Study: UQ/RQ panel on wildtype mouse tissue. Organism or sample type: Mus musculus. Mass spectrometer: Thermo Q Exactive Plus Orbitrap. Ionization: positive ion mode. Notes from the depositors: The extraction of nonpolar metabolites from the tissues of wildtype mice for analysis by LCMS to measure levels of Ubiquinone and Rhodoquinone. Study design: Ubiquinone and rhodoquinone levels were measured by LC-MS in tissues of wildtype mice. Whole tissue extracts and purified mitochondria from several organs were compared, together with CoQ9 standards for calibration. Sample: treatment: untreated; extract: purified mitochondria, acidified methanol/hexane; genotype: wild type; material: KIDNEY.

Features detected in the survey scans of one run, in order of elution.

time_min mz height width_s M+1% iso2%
9.92 947.420 4.3e4 3 - -
9.92 972.429 4.3e4 2 - -
9.92 791.017 3.9e4 6 - -
9.92 764.816 1.8e5 1 - -
9.92 816.561 7.9e4 2 - -
9.93 969.433 9.2e4 3 - -
9.93 801.696 7.3e4 4 - -
9.93 831.416 6.8e4 4 - -
9.93 704.578 4.6e4 5 - -
9.93 808.493 8.0e4 6 - -
9.93 927.508 4.9e4 1 - -
9.93 800.627 7.6e4 4 - -
9.93 865.428 7.0e4 1 - -
9.93 764.898 6.4e4 1 - -
9.93 824.603 5.6e4 6 49 -
9.93 906.487 5.4e4 1 - -
9.93 797.506 4.9e4 6 - -
9.93 970.454 5.7e4 4 - -
9.93 805.997 5.7e4 9 48 -
9.93 926.524 5.2e4 6 - -
9.93 995.487 4.6e4 2 92 -
9.93 804.018 3.9e4 6 - -
9.94 945.401 8.3e4 3 - -
9.94 911.454 6.6e4 5 - -
9.94 900.798 4.5e4 11 - -
9.94 839.567 4.2e4 1 - -
9.94 912.562 4.2e4 1 - -
9.94 994.503 8.1e4 6 - -
9.94 891.463 5.1e4 4 - -
9.94 765.415 1.5e5 1 - -
9.94 828.495 8.8e4 4 - -
9.94 796.487 8.8e4 7 - -
9.94 764.151 7.1e4 1 - -
9.94 858.549 6.0e4 1 - -
9.94 874.491 5.5e4 7 - -
9.94 845.470 4.9e4 3 - -
9.94 912.456 4.2e4 3 - -
9.95 818.000 5.6e4 7 - -
9.95 805.487 1.0e5 10 - -
9.95 821.431 6.1e4 2 - -
9.95 740.799 4.5e4 1 - -
9.95 832.432 4.4e4 2 - -
9.95 763.505 1.1e5 2 - -
9.95 972.441 5.3e4 3 - -
9.95 848.622 5.0e4 3 - -
9.95 751.399 4.0e4 5 - -
9.95 816.547 7.1e4 1 - -
9.95 885.426 7.1e4 3 - -
9.95 680.477 4.8e4 8 - -
9.95 858.529 4.6e4 1 - -
9.95 804.478 1.6e5 10 - -
9.95 865.438 6.7e4 1 - -
9.95 795.522 6.7e4 1 - -
9.95 840.439 4.5e4 11 56 -
9.95 908.523 4.4e4 2 - -
9.95 873.727 3.9e4 2 - -
9.96 833.428 4.1e4 2 - -
9.96 927.517 4.0e4 2 - -
9.96 794.551 1.8e5 6 - -
9.96 776.534 7.3e4 1 - -
9.96 906.517 4.9e4 1 - -
9.96 964.474 4.3e4 4 - -
9.96 855.744 3.9e4 16 - -
9.96 790.235 9.7e4 13 - -
9.96 832.586 7.5e4 2 - -
9.96 791.298 4.3e4 5 - -
9.97 816.563 8.5e4 1 - -
9.97 848.467 7.5e4 1 - -
9.97 740.249 6.2e4 8 70 -
9.97 791.238 5.6e4 6 - -
9.97 839.565 5.3e4 2 - -
9.97 911.584 1.2e5 1 - -
9.97 779.988 6.6e4 5 - -
9.97 648.465 5.5e4 11 - -
9.97 778.528 5.1e4 2 - -
9.97 784.998 4.0e4 4 - -
9.98 858.545 7.8e4 1 - -
9.98 902.814 5.3e4 12 - -
9.98 857.749 5.0e4 1 - -
9.98 902.588 8.3e4 2 - -
9.98 829.491 4.7e4 5 - -
9.98 845.452 5.8e4 3 - -
9.98 916.462 4.2e4 3 - -
9.99 764.810 1.8e5 5 - -
9.99 792.974 8.7e4 9 - -
9.99 791.842 5.3e4 4 - -
9.99 865.433 5.2e4 1 - -
9.99 869.555 4.2e4 3 - -
9.99 851.485 3.9e4 1 - -
9.99 821.431 5.5e4 1 - -
9.99 915.461 4.2e4 1 - -
9.99 943.484 7.0e4 2 - -
9.99 872.712 4.7e4 2 - -
9.99 881.764 4.3e4 9 - -
9.99 791.779 4.5e4 2 - -
10.00 856.577 9.0e4 1 - -
10.00 796.499 8.7e4 2 - -
10.00 826.555 4.3e4 1 - -
10.00 968.559 6.9e4 2 - -
10.00 874.478 4.9e4 3 - -
10.00 791.652 1.0e5 1 - -
10.00 824.581 6.2e4 1 - -
10.00 865.447 5.3e4 3 - -
10.00 890.593 5.2e4 2 - -
10.00 916.521 4.7e4 1 - -
10.00 934.530 4.6e4 2 - -
10.01 874.781 4.5e4 3 - -
10.01 893.472 4.2e4 1 - -
10.01 938.439 4.1e4 3 - -
10.01 855.737 4.1e4 3 - -
10.01 791.968 4.0e4 1 - -
10.01 868.445 4.0e4 2 - -
10.01 906.499 1.6e5 3 - -
10.01 816.534 1.0e5 3 - -
10.01 701.420 5.8e4 1 - -
10.01 867.445 4.0e4 2 - -
10.01 883.765 3.8e4 3 - -
10.01 685.436 1.1e5 3 65 -
10.02 857.517 1.5e5 4 - -
10.02 870.446 3.8e4 2 - -
10.02 933.544 1.0e5 4 - -
10.02 865.433 5.2e4 1 - -
10.02 817.495 5.2e4 1 - -
10.02 876.455 1.8e5 1 51 -
10.02 879.494 4.6e4 1 - -
10.02 908.531 1.7e5 4 - -
10.02 927.499 9.3e4 3 - -
10.02 945.435 8.2e4 2 - -
10.02 756.555 7.9e4 6 - -
10.02 913.422 7.4e4 3 - -
10.02 928.477 7.1e4 2 - -
10.03 852.451 1.4e5 2 45 -
10.03 902.483 1.4e5 1 - -
10.03 816.514 1.1e5 2 - -
10.03 929.509 1.0e5 4 34 -
10.03 970.470 1.0e5 2 72 44
10.03 856.596 9.6e4 5 - -
10.03 892.443 9.0e4 4 64 55
10.03 725.545 8.4e4 3 - -
10.03 954.406 7.2e4 3 - -
10.03 879.475 6.4e4 2 - -
10.03 778.458 5.7e4 1 - -
10.03 980.436 4.9e4 3 - -
10.03 815.525 1.5e5 3 - -
10.03 744.488 1.3e5 4 47 -
10.03 920.453 1.1e5 2 67 -
10.03 848.470 5.2e4 3 - -
10.03 896.470 4.8e4 4 - -
10.03 961.440 4.0e4 3 - -
10.03 944.428 1.3e5 2 - -
10.03 866.431 1.2e5 6 - -
10.03 842.427 6.5e4 2 - -
10.03 925.540 5.2e4 1 - -
10.03 850.567 1.6e5 3 51 -
10.03 856.572 9.0e4 1 - -
10.03 888.432 3.8e4 1 - -
10.03 862.403 7.1e4 2 - -
10.03 801.675 5.2e4 2 - -
10.03 817.492 4.8e4 1 - -
10.04 815.519 1.2e5 2 - -
10.04 886.422 1.0e5 4 - -
10.04 878.573 1.0e5 2 - -
10.04 870.429 6.9e4 2 - -
10.04 868.429 6.6e4 2 - -
10.04 914.431 6.5e4 3 - -
10.04 800.624 6.2e4 2 - -
10.04 757.557 4.7e4 4 - -
10.04 912.431 6.6e4 4 - -
10.04 867.453 4.5e4 4 - -
10.04 944.550 7.6e4 1 - -
10.04 902.815 5.9e4 2 - -
10.04 848.771 5.2e4 3 - -
10.04 850.788 3.8e4 5 59 -
10.05 874.787 1.1e5 4 61 -
10.05 814.650 1.7e5 4 - -
10.05 865.432 5.4e4 4 - -
10.05 740.628 1.6e5 4 - -
10.05 876.799 1.1e5 3 53 -
10.05 816.538 8.7e4 1 - -
10.05 902.810 8.5e4 2 53 34
10.05 680.480 6.7e4 8 - -
10.05 900.792 6.5e4 1 - -
10.05 897.732 5.4e4 2 - -
10.05 702.409 4.7e4 3 - -
10.05 906.592 1.5e5 1 - -
10.05 901.564 1.5e5 5 - -
10.05 878.581 1.2e5 4 - -
10.05 824.443 1.1e5 2 43 47
10.05 852.568 9.1e4 1 43 -
10.05 921.485 6.9e4 3 - -
10.05 847.461 5.3e4 16 - -
10.05 947.502 5.0e4 2 - -
10.05 898.487 4.9e4 2 - -
10.06 872.726 8.5e4 4 - -
10.06 821.427 5.1e4 1 - -
10.06 914.446 3.8e4 1 - -
10.06 850.472 1.2e5 2 41 -
10.06 701.415 1.1e5 3 - -
10.06 800.458 8.6e4 2 45 -
10.06 923.509 6.5e4 1 59 -
